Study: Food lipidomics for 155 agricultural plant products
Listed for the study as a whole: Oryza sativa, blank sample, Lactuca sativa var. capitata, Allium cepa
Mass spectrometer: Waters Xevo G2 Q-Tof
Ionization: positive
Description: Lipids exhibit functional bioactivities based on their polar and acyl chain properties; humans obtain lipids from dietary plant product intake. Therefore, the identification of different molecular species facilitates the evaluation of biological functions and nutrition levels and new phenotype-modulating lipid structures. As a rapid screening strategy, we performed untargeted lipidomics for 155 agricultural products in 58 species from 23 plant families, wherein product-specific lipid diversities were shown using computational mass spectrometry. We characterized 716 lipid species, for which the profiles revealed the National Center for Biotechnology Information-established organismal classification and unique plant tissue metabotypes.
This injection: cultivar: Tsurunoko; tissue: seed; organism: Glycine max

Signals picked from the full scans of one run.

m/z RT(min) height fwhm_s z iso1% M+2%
399.3465 12.56 1.1e3 4 - - -
190.9617 12.56 9.8e2 3 - - -
428.3859 12.56 7.3e2 3 - - -
169.0871 12.56 1.3e3 6 - - -
279.1627 12.57 1.7e3 2 - - -
251.1714 12.57 7.4e2 3 - - -
875.7809 12.57 6.2e2 4 - - -
902.8416 12.57 5.4e2 2 - - -
193.1454 12.57 1.3e3 3 - - -
130.1233 12.57 6.0e2 2 - - -
223.0927 12.57 5.6e2 1 - - -
309.2221 12.58 6.7e2 2 - - -
156.1066 12.58 5.5e2 3 - - -
171.1525 12.58 7.1e2 4 - - -
874.7792 12.59 7.7e2 4 - - -
444.4062 12.59 7.6e2 2 - - -
690.5210 12.59 7.6e2 3 - - -
872.7751 12.59 9.6e2 2 - - -
901.7854 12.59 9.1e2 2 1 77 -
899.7846 12.59 8.8e2 1 - - -
427.3780 12.60 1.6e3 5 - - -
229.2018 12.60 7.4e2 2 - - -
213.1103 12.60 6.8e2 2 - - -
171.1477 12.61 9.9e2 2 - - -
151.0977 12.61 7.9e2 8 - - -
193.1465 12.61 1.2e3 3 - - -
690.5092 12.61 8.6e2 3 - - -
164.9596 12.61 5.4e2 6 - - -
269.1327 12.62 6.1e2 3 - - -
690.4934 12.62 8.6e2 3 - - -
237.1685 12.62 6.2e2 3 - - -
449.3339 12.62 6.1e2 3 - - -
171.1325 12.62 5.4e2 3 - - -
427.3743 12.63 1.4e3 4 - - -
274.1923 12.63 5.9e2 2 - - -
413.2554 12.63 5.7e2 2 - - -
223.1339 12.63 5.5e2 1 - - -
188.9597 12.64 1.1e3 2 - - -
187.0929 12.64 6.7e2 4 - - -
139.0503 12.64 5.9e2 1 - - -
